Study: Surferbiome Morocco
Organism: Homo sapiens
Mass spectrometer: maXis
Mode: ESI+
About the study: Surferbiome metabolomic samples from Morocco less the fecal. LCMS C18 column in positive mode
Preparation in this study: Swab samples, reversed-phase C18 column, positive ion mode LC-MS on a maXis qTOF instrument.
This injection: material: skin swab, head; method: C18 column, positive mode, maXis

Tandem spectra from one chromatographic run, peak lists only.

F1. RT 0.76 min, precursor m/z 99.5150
productMz 87.006; i 1.00
productMz 96.012; i 0.53
productMz 88.008; i 0.34
productMz 97.012; i 0.33
productMz 89.005; i 0.11
productMz 78.001; i 0.08
productMz 80.001; i 0.08
productMz 83.000; i 0.07
productMz 76.908; i 0.07
productMz 88.114; i 0.07
productMz 90.951; i 0.07
productMz 90.013; i 0.06

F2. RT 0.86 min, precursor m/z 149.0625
productMz 149.062; i 1.00
productMz 105.036; i 0.22
productMz 135.048; i 0.05
productMz 106.035; i 0.05
productMz 113.066; i 0.04
productMz 132.046; i 0.04
productMz 128.024; i 0.04
productMz 130.956; i 0.04
productMz 124.083; i 0.03
productMz 131.036; i 0.03
productMz 122.000; i 0.03
productMz 131.006; i 0.03
productMz 139.985; i 0.02

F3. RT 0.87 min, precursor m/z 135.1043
productMz 135.104; i 1.00
productMz 89.062; i 0.55
productMz 117.094; i 0.28
productMz 118.069; i 0.09
productMz 111.968; i 0.07

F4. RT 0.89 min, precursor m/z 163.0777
productMz 163.079; i 1.00
productMz 105.035; i 0.30
productMz 106.037; i 0.25
productMz 110.118; i 0.22
productMz 145.118; i 0.22
productMz 102.091; i 0.21
productMz 87.022; i 0.20
productMz 113.067; i 0.20
productMz 127.074; i 0.20
productMz 99.085; i 0.19
productMz 147.074; i 0.19
productMz 139.987; i 0.18
productMz 127.039; i 0.17
productMz 135.083; i 0.16
productMz 146.058; i 0.16
productMz 146.097; i 0.14
productMz 115.970; i 0.12
productMz 125.995; i 0.12

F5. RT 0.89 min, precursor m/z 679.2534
productMz 365.139; i 1.00
productMz 337.109; i 0.55
productMz 366.143; i 0.28
productMz 338.111; i 0.22
productMz 367.140; i 0.11
productMz 576.559; i 0.05
productMz 364.840; i 0.05
productMz 369.138; i 0.05
productMz 231.063; i 0.04
productMz 361.188; i 0.04
productMz 194.104; i 0.04
productMz 479.280; i 0.04
productMz 365.854; i 0.04
productMz 611.501; i 0.04
productMz 313.111; i 0.04
productMz 167.069; i 0.04
productMz 202.111; i 0.04
productMz 321.360; i 0.04
productMz 519.087; i 0.04
productMz 470.124; i 0.04
productMz 453.068; i 0.04
productMz 413.141; i 0.04
productMz 180.066; i 0.04
productMz 363.179; i 0.04
productMz 431.118; i 0.04
productMz 494.128; i 0.03
productMz 537.121; i 0.03
productMz 193.059; i 0.03

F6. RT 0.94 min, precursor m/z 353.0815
productMz 112.092; i 1.00
productMz 98.958; i 0.99
productMz 271.108; i 0.92
productMz 253.115; i 0.89
productMz 142.053; i 0.86
productMz 177.114; i 0.86
productMz 196.134; i 0.84
productMz 209.080; i 0.84
productMz 251.126; i 0.84
productMz 171.083; i 0.80
productMz 189.083; i 0.79
productMz 321.092; i 0.78
productMz 195.041; i 0.75
productMz 207.078; i 0.75
productMz 246.149; i 0.75
productMz 263.081; i 0.75
productMz 307.114; i 0.75
productMz 183.099; i 0.74
productMz 351.185; i 0.74
productMz 115.064; i 0.71
productMz 165.091; i 0.71
productMz 117.099; i 0.70
productMz 141.090; i 0.70
productMz 252.044; i 0.70
productMz 239.098; i 0.69
productMz 333.208; i 0.65
productMz 139.111; i 0.62
productMz 191.064; i 0.62

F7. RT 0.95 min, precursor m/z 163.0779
productMz 163.077; i 1.00
productMz 105.036; i 0.53
productMz 127.041; i 0.33
productMz 106.042; i 0.30
productMz 139.990; i 0.17
productMz 120.082; i 0.17
productMz 136.080; i 0.17
productMz 140.046; i 0.17
productMz 118.051; i 0.16
productMz 135.087; i 0.14
productMz 156.081; i 0.14
productMz 102.095; i 0.13
productMz 92.950; i 0.13
productMz 145.087; i 0.13
productMz 127.079; i 0.12
productMz 74.911; i 0.11
productMz 143.997; i 0.11
productMz 91.059; i 0.11
productMz 121.973; i 0.10
productMz 128.141; i 0.04

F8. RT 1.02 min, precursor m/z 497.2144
productMz 337.107; i 1.00
productMz 338.111; i 0.15
productMz 185.083; i 0.11
productMz 365.140; i 0.05
productMz 263.104; i 0.04
productMz 137.060; i 0.03
productMz 339.109; i 0.03
productMz 318.133; i 0.03
productMz 115.041; i 0.03
productMz 165.058; i 0.02
productMz 347.138; i 0.02
productMz 125.064; i 0.02
productMz 466.163; i 0.02
productMz 317.099; i 0.02
productMz 336.114; i 0.02
productMz 145.073; i 0.02
productMz 262.124; i 0.02
productMz 97.036; i 0.02
productMz 193.028; i 0.02
productMz 223.101; i 0.02
productMz 87.050; i 0.02

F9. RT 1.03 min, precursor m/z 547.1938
productMz 337.105; i 1.00
productMz 338.107; i 0.20
productMz 337.154; i 0.14
productMz 231.171; i 0.12
productMz 188.071; i 0.11
productMz 233.085; i 0.11
productMz 339.115; i 0.10
productMz 339.149; i 0.10
productMz 142.159; i 0.09
productMz 327.834; i 0.09
productMz 149.067; i 0.08
productMz 200.098; i 0.08
productMz 282.070; i 0.08
productMz 161.103; i 0.08
productMz 288.891; i 0.08
productMz 457.104; i 0.07
productMz 226.074; i 0.07
productMz 199.073; i 0.07
productMz 260.056; i 0.07
productMz 205.101; i 0.07
productMz 235.066; i 0.07
productMz 365.136; i 0.07
productMz 253.852; i 0.07
productMz 460.118; i 0.07
productMz 249.055; i 0.07
productMz 188.116; i 0.06
productMz 225.023; i 0.06
productMz 75.109; i 0.06

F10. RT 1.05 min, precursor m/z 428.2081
productMz 114.094; i 1.00
productMz 189.132; i 0.17
productMz 211.114; i 0.17
productMz 222.125; i 0.15
productMz 163.153; i 0.14
productMz 130.104; i 0.14
productMz 225.121; i 0.14
productMz 289.091; i 0.14
productMz 336.074; i 0.13
productMz 227.079; i 0.13
productMz 210.087; i 0.12
productMz 271.132; i 0.12
productMz 322.990; i 0.12
productMz 409.115; i 0.12
productMz 182.056; i 0.12
productMz 409.384; i 0.12
productMz 213.109; i 0.12
productMz 265.133; i 0.12
productMz 181.057; i 0.12
productMz 115.086; i 0.11
productMz 160.992; i 0.11
productMz 267.137; i 0.11
productMz 313.234; i 0.11
productMz 354.186; i 0.11
productMz 426.085; i 0.11
productMz 149.062; i 0.11
productMz 225.080; i 0.11
productMz 226.119; i 0.11

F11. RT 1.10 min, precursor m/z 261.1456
productMz 143.111; i 1.00
productMz 164.907; i 0.80
productMz 87.102; i 0.72
productMz 180.093; i 0.65
productMz 197.101; i 0.62
productMz 125.098; i 0.61
productMz 215.136; i 0.61
productMz 142.981; i 0.60
productMz 187.033; i 0.60
productMz 145.089; i 0.58
productMz 209.114; i 0.58
productMz 243.164; i 0.56
productMz 102.055; i 0.55
productMz 135.080; i 0.53
productMz 243.130; i 0.53
productMz 208.104; i 0.52
productMz 225.109; i 0.49
productMz 119.095; i 0.48
productMz 159.081; i 0.47
productMz 132.105; i 0.46
productMz 215.057; i 0.46
productMz 149.099; i 0.45
productMz 243.025; i 0.45
productMz 138.103; i 0.44
productMz 239.084; i 0.44
productMz 245.077; i 0.44
productMz 86.096; i 0.43
productMz 245.143; i 0.41

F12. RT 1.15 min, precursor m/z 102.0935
productMz 88.027; i 1.00
productMz 102.094; i 0.95
productMz 79.020; i 0.53
productMz 82.023; i 0.42
productMz 91.030; i 0.34

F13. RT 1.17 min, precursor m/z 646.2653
productMz 149.062; i 1.00
productMz 315.123; i 0.87
productMz 337.105; i 0.36
productMz 150.068; i 0.36
productMz 332.150; i 0.29
productMz 316.125; i 0.26
productMz 105.034; i 0.18
productMz 337.160; i 0.17
productMz 544.229; i 0.17
productMz 365.140; i 0.16
productMz 300.148; i 0.15
productMz 442.099; i 0.15
productMz 304.132; i 0.13
productMz 454.125; i 0.13
productMz 275.195; i 0.13
productMz 379.085; i 0.13
productMz 152.013; i 0.13
productMz 404.140; i 0.13
productMz 413.157; i 0.12
productMz 163.075; i 0.12
productMz 267.166; i 0.12
productMz 132.110; i 0.12
productMz 160.997; i 0.11
productMz 233.088; i 0.11
productMz 344.108; i 0.11
productMz 204.006; i 0.11
productMz 484.191; i 0.11
productMz 561.042; i 0.11

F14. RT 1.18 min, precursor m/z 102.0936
productMz 102.094; i 1.00
productMz 79.023; i 0.43
productMz 97.038; i 0.39
productMz 82.951; i 0.33

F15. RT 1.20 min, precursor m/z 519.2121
productMz 205.101; i 1.00
productMz 188.073; i 0.77
productMz 337.104; i 0.49
productMz 206.099; i 0.30
productMz 339.112; i 0.25
productMz 128.973; i 0.24
productMz 146.065; i 0.21
productMz 375.214; i 0.21
productMz 365.135; i 0.21
productMz 130.068; i 0.21
productMz 373.153; i 0.21
productMz 149.067; i 0.20
productMz 304.195; i 0.20
productMz 357.109; i 0.20
productMz 156.074; i 0.19
productMz 82.109; i 0.19
productMz 175.055; i 0.19
productMz 482.225; i 0.18
productMz 81.044; i 0.18
productMz 365.161; i 0.18
productMz 403.082; i 0.18
productMz 358.162; i 0.17
productMz 485.181; i 0.17
productMz 163.074; i 0.17
productMz 453.181; i 0.17
productMz 144.076; i 0.16
productMz 187.025; i 0.16
productMz 227.064; i 0.16

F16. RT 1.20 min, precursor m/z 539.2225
productMz 337.107; i 1.00
productMz 338.111; i 0.35
productMz 225.110; i 0.17
productMz 337.164; i 0.16
productMz 223.101; i 0.09
productMz 320.085; i 0.08
productMz 395.475; i 0.08
productMz 211.773; i 0.07
productMz 319.655; i 0.07
productMz 327.144; i 0.07
productMz 293.089; i 0.07
productMz 196.788; i 0.07
productMz 353.070; i 0.07
productMz 399.085; i 0.06
productMz 439.145; i 0.06
productMz 149.062; i 0.06
productMz 77.112; i 0.06
productMz 341.158; i 0.06
productMz 288.972; i 0.06
productMz 328.083; i 0.06
productMz 219.213; i 0.06
productMz 281.159; i 0.06
productMz 288.074; i 0.06
productMz 381.101; i 0.06
productMz 337.752; i 0.06
productMz 338.333; i 0.06
productMz 226.244; i 0.05
productMz 301.020; i 0.05

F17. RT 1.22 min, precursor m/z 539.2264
productMz 337.108; i 1.00
productMz 338.113; i 0.49
productMz 225.109; i 0.38
productMz 365.140; i 0.22
productMz 181.086; i 0.17
productMz 262.762; i 0.17
productMz 147.047; i 0.16
productMz 464.966; i 0.16
productMz 346.984; i 0.15
productMz 299.106; i 0.15
productMz 504.977; i 0.15
productMz 384.103; i 0.14
productMz 199.029; i 0.14
productMz 239.096; i 0.14
productMz 181.055; i 0.13
productMz 236.075; i 0.13
productMz 337.208; i 0.13
productMz 427.103; i 0.13
productMz 223.104; i 0.13
productMz 227.118; i 0.13
productMz 253.036; i 0.12
productMz 336.172; i 0.12
productMz 188.073; i 0.12
productMz 194.977; i 0.12
productMz 381.050; i 0.12
productMz 420.148; i 0.11
productMz 160.992; i 0.11
productMz 339.097; i 0.11

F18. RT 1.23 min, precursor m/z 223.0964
productMz 223.095; i 1.00
productMz 187.098; i 0.53
productMz 200.084; i 0.51
productMz 125.117; i 0.44
productMz 205.129; i 0.44
productMz 101.061; i 0.43
productMz 165.091; i 0.43
productMz 93.069; i 0.43
productMz 210.084; i 0.42
productMz 129.027; i 0.41
productMz 164.038; i 0.38
productMz 176.069; i 0.38
productMz 205.206; i 0.38
productMz 99.049; i 0.37
productMz 204.139; i 0.36
productMz 195.124; i 0.36
productMz 122.112; i 0.35
productMz 143.109; i 0.34
productMz 129.000; i 0.34
productMz 170.999; i 0.34
productMz 155.038; i 0.33
productMz 164.071; i 0.32
productMz 82.028; i 0.30
productMz 182.016; i 0.30
productMz 181.085; i 0.30
productMz 187.049; i 0.28
productMz 141.963; i 0.27
productMz 103.041; i 0.26

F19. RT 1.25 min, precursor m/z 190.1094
productMz 173.082; i 1.00
productMz 85.013; i 0.62
productMz 80.067; i 0.58
productMz 171.107; i 0.53
productMz 157.101; i 0.50
productMz 155.108; i 0.48
productMz 149.954; i 0.46
productMz 121.027; i 0.45
productMz 125.990; i 0.45
productMz 163.034; i 0.43
productMz 156.081; i 0.41
productMz 91.055; i 0.41
productMz 167.984; i 0.38
productMz 109.068; i 0.37
productMz 155.067; i 0.37
productMz 147.120; i 0.36
productMz 81.075; i 0.34
productMz 175.097; i 0.33
productMz 164.124; i 0.32
productMz 173.122; i 0.32
productMz 139.078; i 0.28
productMz 155.085; i 0.28
productMz 149.886; i 0.27
productMz 177.925; i 0.21

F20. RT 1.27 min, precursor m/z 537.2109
productMz 337.106; i 1.00
productMz 338.108; i 0.27
productMz 225.113; i 0.20
productMz 339.113; i 0.10
productMz 366.136; i 0.09
productMz 269.011; i 0.08
productMz 364.115; i 0.08
productMz 379.105; i 0.07
productMz 135.101; i 0.07
productMz 519.152; i 0.07
productMz 163.079; i 0.07
productMz 365.147; i 0.07
productMz 125.104; i 0.07
productMz 222.045; i 0.07
productMz 329.131; i 0.07
productMz 222.119; i 0.07
productMz 207.109; i 0.06
productMz 336.186; i 0.06
productMz 240.068; i 0.06
productMz 367.148; i 0.06
productMz 487.276; i 0.06
productMz 327.129; i 0.06
productMz 253.108; i 0.06
productMz 373.129; i 0.06
productMz 465.038; i 0.06
productMz 387.041; i 0.05
productMz 152.074; i 0.05
productMz 245.021; i 0.05

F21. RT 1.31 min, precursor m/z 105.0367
productMz 105.037; i 1.00
productMz 90.024; i 0.28

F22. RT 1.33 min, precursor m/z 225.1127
productMz 225.109; i 1.00
productMz 161.065; i 0.35
productMz 136.085; i 0.32
productMz 97.032; i 0.31
productMz 119.054; i 0.30
productMz 121.099; i 0.29
productMz 209.123; i 0.29
productMz 207.117; i 0.28
productMz 140.043; i 0.27
productMz 160.994; i 0.27
productMz 114.094; i 0.27
productMz 168.137; i 0.27
productMz 194.049; i 0.26
productMz 205.029; i 0.25
productMz 203.042; i 0.24
productMz 118.077; i 0.24
productMz 200.979; i 0.23
productMz 207.138; i 0.23
productMz 123.082; i 0.22
productMz 149.061; i 0.22
productMz 163.082; i 0.22
productMz 180.141; i 0.22
productMz 207.096; i 0.22
productMz 149.101; i 0.21
productMz 209.013; i 0.21
productMz 215.057; i 0.21
productMz 191.011; i 0.20
productMz 84.963; i 0.19

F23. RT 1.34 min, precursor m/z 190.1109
productMz 173.082; i 1.00
productMz 190.113; i 0.55
productMz 155.070; i 0.50
productMz 174.109; i 0.36
productMz 133.055; i 0.34
productMz 179.094; i 0.32
productMz 94.022; i 0.32
productMz 93.070; i 0.31
productMz 127.077; i 0.31
productMz 144.000; i 0.30
productMz 169.022; i 0.30
productMz 175.098; i 0.30
productMz 87.046; i 0.29
productMz 167.984; i 0.25
productMz 172.978; i 0.25
productMz 108.941; i 0.24
productMz 153.096; i 0.23
productMz 111.082; i 0.22
productMz 144.064; i 0.20
productMz 145.092; i 0.20
productMz 84.963; i 0.18
productMz 125.102; i 0.17
productMz 135.087; i 0.17
productMz 170.994; i 0.17
productMz 149.952; i 0.15
productMz 130.872; i 0.08

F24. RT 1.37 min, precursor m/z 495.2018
productMz 337.108; i 1.00
productMz 338.111; i 0.48
productMz 185.085; i 0.16
productMz 170.059; i 0.16
productMz 278.078; i 0.11
productMz 339.114; i 0.10
productMz 281.112; i 0.10
productMz 318.127; i 0.10
productMz 169.058; i 0.09
productMz 295.114; i 0.09
productMz 288.068; i 0.09
productMz 307.149; i 0.09
productMz 176.143; i 0.08
productMz 165.129; i 0.08
productMz 275.162; i 0.08
productMz 299.116; i 0.08
productMz 105.036; i 0.08
productMz 395.132; i 0.08
productMz 197.083; i 0.08
productMz 254.115; i 0.08
productMz 317.126; i 0.07
productMz 99.099; i 0.07
productMz 175.081; i 0.07
productMz 209.106; i 0.07
productMz 253.110; i 0.07
productMz 389.184; i 0.07
productMz 415.030; i 0.07
productMz 447.222; i 0.07

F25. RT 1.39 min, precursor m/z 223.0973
productMz 223.095; i 1.00
productMz 119.054; i 0.32
productMz 111.049; i 0.29
productMz 182.991; i 0.29
productMz 152.124; i 0.28
productMz 202.064; i 0.28
productMz 149.099; i 0.26
productMz 106.039; i 0.25
productMz 165.130; i 0.22
productMz 141.960; i 0.22
productMz 154.944; i 0.22
productMz 161.098; i 0.22
productMz 121.068; i 0.17
productMz 171.866; i 0.16
productMz 195.069; i 0.13
productMz 169.006; i 0.13
productMz 138.092; i 0.12
productMz 180.066; i 0.11
productMz 189.132; i 0.10
productMz 207.098; i 0.10
productMz 82.933; i 0.09
productMz 82.915; i 0.09
productMz 143.104; i 0.07
productMz 176.980; i 0.07

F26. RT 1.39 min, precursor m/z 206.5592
productMz 105.036; i 1.00
productMz 146.061; i 0.68
productMz 188.074; i 0.60
productMz 173.046; i 0.59
productMz 197.010; i 0.57
productMz 88.986; i 0.55
productMz 187.104; i 0.53
productMz 167.071; i 0.52
productMz 169.092; i 0.52
productMz 149.060; i 0.51
productMz 93.069; i 0.50
productMz 127.115; i 0.50
productMz 188.100; i 0.47
productMz 99.061; i 0.46
productMz 108.976; i 0.45
productMz 185.054; i 0.43
productMz 124.085; i 0.42
productMz 150.112; i 0.42
productMz 181.962; i 0.42
productMz 171.083; i 0.41
productMz 151.078; i 0.39
productMz 164.071; i 0.39
productMz 113.060; i 0.38
productMz 189.075; i 0.36
productMz 179.006; i 0.35
productMz 170.088; i 0.30
productMz 176.082; i 0.14
productMz 160.095; i 0.12

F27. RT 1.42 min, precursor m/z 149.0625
productMz 149.063; i 1.00
productMz 105.036; i 0.18
productMz 132.007; i 0.03
productMz 133.967; i 0.03
productMz 138.051; i 0.03
productMz 137.037; i 0.03
productMz 116.845; i 0.02
productMz 88.071; i 0.02
productMz 120.060; i 0.02
productMz 89.066; i 0.02
productMz 112.956; i 0.02
productMz 106.043; i 0.02
productMz 131.015; i 0.02
productMz 76.904; i 0.02
productMz 93.040; i 0.02
productMz 131.088; i 0.02
productMz 121.108; i 0.02
productMz 105.124; i 0.01
productMz 105.083; i 0.01

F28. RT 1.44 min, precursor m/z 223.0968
productMz 223.095; i 1.00
productMz 165.055; i 0.25
productMz 116.053; i 0.24
productMz 97.069; i 0.23
productMz 159.967; i 0.23
productMz 183.101; i 0.21
productMz 99.049; i 0.20
productMz 185.067; i 0.20
productMz 113.064; i 0.19
productMz 173.088; i 0.19
productMz 100.087; i 0.19
productMz 143.083; i 0.18
productMz 141.111; i 0.17
productMz 207.089; i 0.17
productMz 176.106; i 0.17
productMz 87.069; i 0.16
productMz 183.069; i 0.16
productMz 187.152; i 0.16
productMz 202.071; i 0.16
productMz 189.129; i 0.16
productMz 157.054; i 0.16
productMz 200.976; i 0.15
productMz 205.089; i 0.15
productMz 161.095; i 0.14
productMz 111.046; i 0.12
productMz 207.138; i 0.10
productMz 105.083; i 0.09
productMz 97.972; i 0.05

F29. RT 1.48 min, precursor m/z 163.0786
productMz 163.078; i 1.00
productMz 105.036; i 0.84
productMz 117.094; i 0.22
productMz 99.085; i 0.21
productMz 145.094; i 0.21
productMz 118.099; i 0.20
productMz 144.109; i 0.19
productMz 139.990; i 0.18
productMz 146.066; i 0.18
productMz 132.041; i 0.18
productMz 84.962; i 0.16
productMz 146.085; i 0.15
productMz 125.990; i 0.12
productMz 106.041; i 0.11
productMz 75.047; i 0.07

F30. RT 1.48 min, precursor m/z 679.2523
productMz 365.138; i 1.00
productMz 337.108; i 0.74
productMz 366.143; i 0.29
productMz 338.107; i 0.13
productMz 365.188; i 0.06
productMz 339.116; i 0.06
productMz 367.143; i 0.05
productMz 203.093; i 0.04
productMz 164.086; i 0.04
productMz 350.213; i 0.04
productMz 366.186; i 0.03
productMz 171.098; i 0.03
productMz 339.149; i 0.03
productMz 323.115; i 0.03
productMz 360.189; i 0.03
productMz 281.050; i 0.03
productMz 153.062; i 0.03
productMz 368.155; i 0.03
productMz 470.081; i 0.03
productMz 593.144; i 0.03
productMz 240.050; i 0.03
productMz 383.137; i 0.03
productMz 139.043; i 0.03
productMz 207.001; i 0.03
productMz 340.087; i 0.03
productMz 362.082; i 0.03
productMz 356.040; i 0.03
productMz 397.138; i 0.03
